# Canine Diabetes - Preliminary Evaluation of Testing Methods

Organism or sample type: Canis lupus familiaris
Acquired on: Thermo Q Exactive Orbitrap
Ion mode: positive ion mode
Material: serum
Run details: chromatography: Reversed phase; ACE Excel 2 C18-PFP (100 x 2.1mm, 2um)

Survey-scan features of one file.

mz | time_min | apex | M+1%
225.1477 | 13.55 | 1.1e5 | -
478.3323 | 13.55 | 1.0e5 | -
316.1601 | 13.55 | 9.9e4 | -
83.0402 | 13.55 | 9.6e4 | -
83.0813 | 13.55 | 9.1e4 | -
295.1484 | 13.55 | 7.7e4 | -
202.5088 | 13.56 | 1.7e5 | -
149.0593 | 13.56 | 8.4e4 | -
570.3541 | 13.58 | 3.1e5 | 33
184.0730 | 13.58 | 8.5e4 | -
83.0796 | 13.58 | 8.1e4 | -
229.1428 | 13.58 | 8.0e4 | -
199.1688 | 13.59 | 6.6e5 | 13
444.3077 | 13.59 | 3.7e5 | -
289.6408 | 13.59 | 2.4e5 | -
125.5294 | 13.59 | 1.8e5 | -
530.3226 | 13.59 | 1.6e5 | -
181.1585 | 13.59 | 1.2e5 | -
279.2314 | 13.59 | 1.0e5 | -
103.0864 | 13.59 | 7.4e4 | -
271.2263 | 13.60 | 7.7e4 | -
140.0680 | 13.63 | 7.5e5 | -
269.2081 | 13.63 | 3.3e5 | -
247.2262 | 13.63 | 3.2e5 | -
289.1303 | 13.63 | 1.3e5 | -
101.5086 | 13.63 | 1.2e5 | -
102.0658 | 13.63 | 8.3e4 | -
149.9878 | 13.64 | 8.1e4 | -
89.0081 | 13.66 | 5.5e5 | -
82.0221 | 13.66 | 9.0e4 | -
92.5032 | 13.67 | 2.0e5 | -
240.2315 | 13.67 | 1.2e5 | -
109.0226 | 13.68 | 5.9e5 | -
170.0961 | 13.68 | 3.8e5 | 19
91.0084 | 13.68 | 2.3e5 | -
119.0134 | 13.68 | 1.6e5 | -
322.2713 | 13.68 | 1.1e5 | -
282.2784 | 13.68 | 1.1e5 | -
91.0274 | 13.68 | 8.6e4 | -
300.2891 | 13.68 | 7.6e4 | -
572.3703 | 13.70 | 3.1e5 | 39
281.2468 | 13.70 | 3.1e5 | 13
299.2573 | 13.70 | 2.1e5 | -
546.3533 | 13.70 | 9.9e4 | -
530.3233 | 13.72 | 2.6e5 | 34
211.2054 | 13.72 | 9.8e4 | -
310.1537 | 13.74 | 8.3e5 | 33
280.6541 | 13.74 | 8.2e5 | 29
288.6406 | 13.74 | 6.9e5 | 29
290.6381 | 13.74 | 6.7e5 | 38
311.1514 | 13.74 | 3.6e5 | 38
288.1422 | 13.74 | 3.6e5 | -
301.1674 | 13.74 | 1.4e5 | 35
291.6377 | 13.74 | 1.0e5 | -
550.3143 | 13.75 | 1.7e5 | 54
644.2626 | 13.75 | 7.4e4 | 24
92.5032 | 13.76 | 2.0e5 | -
84.0576 | 13.76 | 9.4e4 | -
297.2419 | 13.76 | 8.9e4 | -
98.5150 | 13.76 | 8.5e4 | -
482.3599 | 13.77 | 5.2e5 | 28
91.0274 | 13.77 | 9.7e4 | -
255.2311 | 13.77 | 7.7e4 | -
279.1011 | 13.79 | 3.4e5 | -
316.3204 | 13.79 | 1.5e5 | -
251.0696 | 13.79 | 1.5e5 | -
267.1948 | 13.79 | 9.7e4 | -
111.0505 | 13.81 | 2.5e5 | -
314.6480 | 13.81 | 2.4e5 | 50
137.0373 | 13.81 | 8.3e4 | -
84.0574 | 13.81 | 7.4e4 | -
89.0081 | 13.83 | 5.6e5 | 14
204.1380 | 13.83 | 5.0e5 | 13
594.3513 | 13.83 | 1.0e5 | -
305.6621 | 13.83 | 9.7e4 | -
315.6461 | 13.83 | 9.1e4 | -
480.3440 | 13.84 | 1.2e5 | -
112.0487 | 13.84 | 1.0e5 | -
195.9930 | 13.87 | 6.0e5 | -
92.0063 | 13.87 | 1.0e5 | -
410.7611 | 13.87 | 9.2e4 | -
194.1171 | 13.87 | 8.6e4 | -
89.0081 | 13.88 | 5.4e5 | -
445.2549 | 13.88 | 2.9e5 | 24
110.9891 | 13.88 | 2.6e5 | -
405.2623 | 13.88 | 1.4e5 | -
389.1106 | 13.89 | 3.6e5 | 34
411.0927 | 13.89 | 3.5e5 | 30
371.1003 | 13.89 | 1.1e5 | -
207.5009 | 13.89 | 9.3e4 | -
130.5216 | 13.90 | 7.7e5 | -
209.1531 | 13.90 | 5.4e5 | 14
92.5031 | 13.90 | 2.2e5 | -
511.3581 | 13.90 | 8.3e4 | -
303.2310 | 13.92 | 5.1e5 | -
167.9982 | 13.92 | 1.6e5 | -
131.0223 | 13.92 | 1.3e5 | -
114.5162 | 13.92 | 1.1e5 | -
153.9930 | 13.92 | 8.9e4 | -
111.1428 | 13.92 | 8.0e4 | -
91.0084 | 13.93 | 2.9e5 | -
272.2578 | 13.93 | 8.1e4 | -
322.2941 | 13.95 | 1.0e5 | -
174.9565 | 13.95 | 9.0e4 | -
327.2499 | 13.95 | 8.7e4 | -
305.2674 | 13.95 | 7.9e4 | -
111.0379 | 13.96 | 5.4e5 | -
508.3752 | 13.96 | 4.4e5 | 32
70.9910 | 13.96 | 1.3e5 | -
255.2311 | 13.96 | 8.5e4 | -
250.1771 | 13.97 | 8.4e4 | -
225.2207 | 13.97 | 7.6e4 | -
92.5032 | 13.98 | 2.4e5 | -
548.3700 | 14.00 | 4.5e5 | 36
302.6484 | 14.00 | 8.0e4 | -
316.3202 | 14.01 | 1.3e5 | -
84.0575 | 14.01 | 7.3e4 | -
156.9903 | 14.03 | 3.5e5 | -
282.9095 | 14.03 | 9.5e4 | -
91.0274 | 14.03 | 7.7e4 | -
89.0081 | 14.04 | 6.3e5 | -
410.3466 | 14.04 | 1.2e5 | -
98.5150 | 14.05 | 9.3e4 | -
85.0760 | 14.06 | 7.2e5 | -
110.9897 | 14.06 | 2.7e5 | -
113.0704 | 14.06 | 2.7e5 | -
103.0864 | 14.06 | 2.2e5 | -
128.1181 | 14.06 | 1.5e5 | -
126.1025 | 14.06 | 1.5e5 | -
128.0819 | 14.06 | 1.2e5 | -
140.0816 | 14.06 | 1.1e5 | -
304.1534 | 14.08 | 1.2e5 | -
324.6669 | 14.08 | 9.8e4 | -
532.3358 | 14.08 | 7.6e4 | -
109.0225 | 14.09 | 5.3e5 | -
70.9910 | 14.09 | 1.6e5 | -
261.2418 | 14.10 | 9.4e4 | -
84.0576 | 14.10 | 7.4e4 | -
249.1841 | 14.12 | 6.2e5 | -
366.3204 | 14.12 | 3.9e5 | 18
371.2756 | 14.12 | 1.7e5 | -
349.2936 | 14.12 | 1.6e5 | -
283.2243 | 14.12 | 1.3e5 | -
112.0501 | 14.12 | 1.1e5 | -
93.5030 | 14.13 | 7.4e4 | -
89.5066 | 14.14 | 8.8e5 | -
92.0062 | 14.14 | 9.5e4 | -
363.2187 | 14.16 | 3.0e5 | 22
196.4935 | 14.16 | 9.7e4 | -
103.0864 | 14.17 | 2.4e5 | -
322.2941 | 14.18 | 5.1e5 | 21
203.1060 | 14.18 | 3.8e5 | -
327.2495 | 14.18 | 3.2e5 | -
305.2676 | 14.18 | 2.8e5 | -
322.2366 | 14.18 | 2.6e5 | -
161.0956 | 14.18 | 1.5e5 | -
308.2213 | 14.18 | 1.3e5 | -
300.2888 | 14.18 | 1.3e5 | -
255.2309 | 14.18 | 1.1e5 | -
111.9858 | 14.18 | 1.1e5 | -
213.1841 | 14.21 | 1.9e5 | -
223.9878 | 14.22 | 4.1e5 | -
372.3097 | 14.22 | 1.1e5 | -
546.3988 | 14.22 | 7.6e4 | -
181.9879 | 14.24 | 3.6e5 | -
228.2680 | 14.24 | 2.2e5 | -
283.2623 | 14.25 | 1.9e5 | -
92.0061 | 14.26 | 1.0e5 | -
297.2419 | 14.26 | 8.2e4 | -
89.5066 | 14.28 | 9.1e5 | -
482.3233 | 14.28 | 2.8e5 | 32
163.0749 | 14.28 | 8.5e4 | -
251.1999 | 14.29 | 4.1e5 | 20
110.9911 | 14.29 | 2.5e5 | -
261.2418 | 14.29 | 2.2e5 | -
283.2236 | 14.29 | 1.9e5 | -
502.3723 | 14.29 | 1.3e5 | 26
139.0750 | 14.29 | 1.1e5 | -
215.9829 | 14.29 | 9.3e4 | -
274.2155 | 14.29 | 7.9e4 | -
89.0081 | 14.30 | 6.1e5 | -
219.1737 | 14.30 | 4.7e5 | 18
91.0084 | 14.30 | 3.0e5 | -
343.2846 | 14.31 | 1.3e5 | 47
109.0225 | 14.32 | 5.2e5 | -
269.2467 | 14.32 | 2.5e5 | -
701.5569 | 14.32 | 1.9e5 | -
429.3716 | 14.32 | 9.9e4 | 33
291.2287 | 14.32 | 9.0e4 | -
352.2891 | 14.32 | 8.1e4 | 44
311.2184 | 14.34 | 4.6e5 | -
289.2365 | 14.34 | 4.4e5 | -
283.2622 | 14.34 | 2.0e5 | -
108.0228 | 14.34 | 1.5e5 | -
158.9858 | 14.34 | 1.5e5 | -
243.2312 | 14.34 | 9.5e4 | -
351.2826 | 14.34 | 9.2e4 | -
458.3464 | 14.35 | 1.8e5 | 23
81.5204 | 14.37 | 6.1e5 | -
463.3023 | 14.37 | 8.7e4 | -
258.2786 | 14.37 | 8.2e4 | -
310.3094 | 14.41 | 2.1e5 | -
328.3200 | 14.41 | 2.1e5 | -
350.3022 | 14.41 | 1.3e5 | -
702.5617 | 14.41 | 8.5e4 | -
658.5090 | 14.41 | 7.4e4 | 43
414.3203 | 14.42 | 2.6e5 | 26
419.2763 | 14.42 | 1.2e5 | 23
92.0061 | 14.42 | 1.0e5 | -
93.5030 | 14.42 | 7.6e4 | -
418.2487 | 14.42 | 7.4e4 | -
92.5032 | 14.43 | 2.8e5 | -
311.1614 | 14.44 | 5.7e5 | 30
283.2624 | 14.44 | 4.7e5 | 19
546.3520 | 14.44 | 4.0e5 | 28
312.1596 | 14.44 | 2.3e5 | 37
210.1275 | 14.44 | 2.2e5 | -
310.1619 | 14.44 | 1.5e5 | -
209.1194 | 14.44 | 1.0e5 | -
241.2156 | 14.44 | 8.6e4 | -
309.6634 | 14.44 | 8.1e4 | -
227.2000 | 14.46 | 1.5e5 | -
184.0732 | 14.46 | 8.8e4 | -
310.6506 | 14.47 | 2.4e5 | -
614.4832 | 14.47 | 8.4e4 | 37
504.3053 | 14.47 | 7.4e4 | -
398.3245 | 14.48 | 1.3e5 | -
290.1382 | 14.48 | 1.3e5 | -
370.2942 | 14.50 | 2.6e5 | 23
375.2495 | 14.50 | 1.4e5 | 29
310.3095 | 14.51 | 1.8e5 | -
328.3201 | 14.51 | 1.8e5 | -
342.2772 | 14.51 | 1.3e5 | -
277.1791 | 14.52 | 7.6e5 | -
262.1432 | 14.52 | 3.0e5 | -
365.1348 | 14.54 | 4.0e5 | 25
111.0509 | 14.54 | 3.2e5 | -
103.0864 | 14.54 | 2.8e5 | -
570.4565 | 14.54 | 1.6e5 | 34
418.7477 | 14.54 | 1.0e5 | -
138.5411 | 14.54 | 7.5e4 | -
91.0084 | 14.55 | 3.1e5 | -
111.1426 | 14.55 | 7.8e4 | -
221.1531 | 14.56 | 1.5e5 | -
468.3897 | 14.56 | 1.3e5 | -
78.9987 | 14.56 | 8.0e4 | -
283.2624 | 14.58 | 3.8e5 | 20
163.0750 | 14.59 | 5.9e5 | 11
343.1532 | 14.59 | 2.9e5 | 22
360.1797 | 14.59 | 2.1e5 | -
526.4299 | 14.60 | 2.5e5 | 33
403.2465 | 14.60 | 1.3e5 | 26
102.0659 | 14.60 | 9.4e4 | -
130.0348 | 14.60 | 8.4e4 | -
84.0576 | 14.62 | 1.3e5 | -
646.2782 | 14.62 | 9.2e4 | -
312.1591 | 14.63 | 8.4e5 | 32
104.1069 | 14.63 | 8.0e5 | 7
332.6724 | 14.63 | 7.9e5 | 36
552.3293 | 14.63 | 5.5e5 | 74
309.6628 | 14.63 | 4.8e5 | -
302.1754 | 14.63 | 3.3e5 | 32
281.6617 | 14.63 | 1.4e5 | -
551.3327 | 14.63 | 1.0e5 | 82
361.1242 | 14.63 | 7.7e4 | -
320.1667 | 14.64 | 8.5e5 | 35
310.1617 | 14.64 | 6.2e5 | 34
321.1649 | 14.64 | 3.2e5 | 39
424.3623 | 14.64 | 2.5e5 | -
330.6754 | 14.64 | 1.2e5 | -
506.3652 | 14.64 | 1.2e5 | -
111.0381 | 14.65 | 5.6e5 | -
681.4299 | 14.67 | 7.9e4 | -
482.4040 | 14.68 | 5.9e5 | 28
89.5066 | 14.68 | 5.1e5 | -
110.9910 | 14.68 | 2.4e5 | -
111.0533 | 14.68 | 1.8e5 | -
487.3600 | 14.68 | 1.1e5 | 34
83.0399 | 14.68 | 9.4e4 | -
184.4852 | 14.69 | 8.3e4 | -
205.0854 | 14.71 | 8.8e5 | 13
313.1425 | 14.71 | 3.8e5 | -
229.5823 | 14.71 | 3.8e5 | -
275.2574 | 14.71 | 1.9e5 | -
230.5800 | 14.71 | 1.4e5 | -
297.2397 | 14.71 | 1.1e5 | -
210.0667 | 14.71 | 1.1e5 | -
301.1401 | 14.71 | 1.1e5 | -
299.2574 | 14.71 | 9.9e4 | -
209.0692 | 14.72 | 2.6e5 | -
283.2624 | 14.72 | 7.9e4 | -
380.3359 | 14.73 | 4.1e5 | -
550.3854 | 14.73 | 2.9e5 | 29
228.2316 | 14.73 | 2.6e5 | -
385.2914 | 14.73 | 1.9e5 | -
363.3093 | 14.73 | 1.2e5 | -
92.0062 | 14.73 | 1.2e5 | -
89.5066 | 14.75 | 6.0e5 | -
438.3780 | 14.76 | 8.5e5 | 24
443.3333 | 14.76 | 3.6e5 | 26
421.3511 | 14.76 | 1.4e5 | 27
114.5177 | 14.77 | 8.3e4 | -
448.3417 | 14.77 | 7.4e4 | -
94.0400 | 14.80 | 7.7e4 | -
336.3097 | 14.81 | 6.6e5 | 23
463.1297 | 14.81 | 5.8e5 | 48
445.1192 | 14.81 | 5.6e5 | 42
480.1564 | 14.81 | 5.3e5 | 38
341.2653 | 14.81 | 3.3e5 | -
256.2992 | 14.81 | 3.2e5 | 21
319.2834 | 14.81 | 3.0e5 | -
485.1118 | 14.81 | 2.7e5 | 47
140.0679 | 14.81 | 1.9e5 | -
223.0626 | 14.81 | 1.7e5 | -
190.0710 | 14.81 | 1.6e5 | -
297.0818 | 14.81 | 1.3e5 | -
149.0448 | 14.81 | 1.0e5 | -
371.1005 | 14.81 | 1.0e5 | -
311.2551 | 14.81 | 7.5e4 | -
420.2487 | 14.83 | 2.1e5 | 38
703.5725 | 14.83 | 2.1e5 | -
432.7557 | 14.83 | 1.4e5 | -
433.7560 | 14.83 | 8.4e4 | -
399.3070 | 14.84 | 4.5e5 | 19
377.3251 | 14.84 | 3.3e5 | 26
102.0911 | 14.84 | 1.1e5 | -
89.5066 | 14.85 | 5.4e5 | -
89.0081 | 14.85 | 4.9e5 | -
286.3097 | 14.85 | 3.7e5 | 20
86.0793 | 14.85 | 9.0e4 | -
289.2731 | 14.85 | 8.2e4 | -
704.5757 | 14.87 | 8.3e4 | 37
109.0225 | 14.88 | 3.3e5 | -
638.4017 | 14.88 | 8.4e4 | -
424.3409 | 14.89 | 6.6e5 | 34
420.7474 | 14.91 | 1.7e5 | 24
297.2397 | 14.91 | 1.5e5 | -
418.2486 | 14.91 | 8.5e4 | -
92.5031 | 14.92 | 2.5e5 | -
275.2574 | 14.92 | 2.1e5 | -
151.0968 | 14.92 | 1.4e5 | -
355.2807 | 14.93 | 5.1e5 | 19
333.2986 | 14.93 | 3.7e5 | 23
81.5204 | 14.93 | 2.4e5 | -
108.5177 | 14.95 | 2.4e5 | -
92.0062 | 14.95 | 9.5e4 | -
304.2983 | 14.96 | 3.0e5 | -
299.2564 | 14.96 | 1.9e5 | -
574.5750 | 14.96 | 1.6e5 | 39
510.3908 | 14.96 | 1.4e5 | 36
120.0254 | 14.97 | 8.3e5 | -
121.0230 | 14.97 | 4.0e5 | -
71.0853 | 14.97 | 3.6e5 | -
84.0576 | 14.97 | 2.1e5 | -
111.0386 | 14.98 | 4.9e5 | -
110.0234 | 14.98 | 2.9e5 | -
111.0507 | 14.98 | 2.8e5 | -
70.9910 | 14.98 | 1.5e5 | -
71.0829 | 14.98 | 8.3e4 | -
111.5187 | 15.00 | 8.0e5 | -
89.0081 | 15.00 | 4.7e5 | -
242.6774 | 15.00 | 2.2e5 | -
383.3293 | 15.00 | 1.5e5 | -
108.0683 | 15.00 | 1.2e5 | -
120.5271 | 15.00 | 9.6e4 | -
83.0414 | 15.01 | 1.1e5 | -
126.0773 | 15.01 | 8.9e4 | -
81.0447 | 15.02 | 3.4e5 | -
136.0617 | 15.02 | 8.3e4 | -
199.1686 | 15.03 | 3.9e5 | -
111.1165 | 15.03 | 2.0e5 | -
81.5203 | 15.03 | 1.9e5 | -
172.1331 | 15.03 | 1.5e5 | -
92.5031 | 15.05 | 2.2e5 | -
289.2729 | 15.06 | 1.2e5 | -
92.0064 | 15.07 | 9.3e4 | -
114.5175 | 15.07 | 8.7e4 | -
81.5204 | 15.08 | 2.6e5 | -
299.2569 | 15.08 | 1.7e5 | -
399.3069 | 15.08 | 1.4e5 | 22
377.3250 | 15.08 | 1.1e5 | -
110.9891 | 15.10 | 3.2e5 | -
90.5258 | 15.10 | 2.8e5 | -
70.9910 | 15.10 | 1.4e5 | -
111.9863 | 15.10 | 1.2e5 | -
395.3549 | 15.10 | 8.2e4 | -
349.1998 | 15.11 | 3.0e5 | -
92.5031 | 15.11 | 2.4e5 | -
371.1818 | 15.11 | 2.0e5 | -
366.2265 | 15.11 | 1.4e5 | -
478.3293 | 15.13 | 8.5e4 | -
650.4376 | 15.13 | 7.7e4 | 45
300.2889 | 15.14 | 4.7e5 | -
147.0913 | 15.14 | 7.5e4 | -
92.5032 | 15.16 | 2.5e5 | -
419.7472 | 15.18 | 3.3e5 | -
280.2628 | 15.18 | 2.3e5 | -
92.0062 | 15.18 | 9.8e4 | -
125.0959 | 15.19 | 4.6e5 | -
443.2393 | 15.19 | 2.6e5 | -
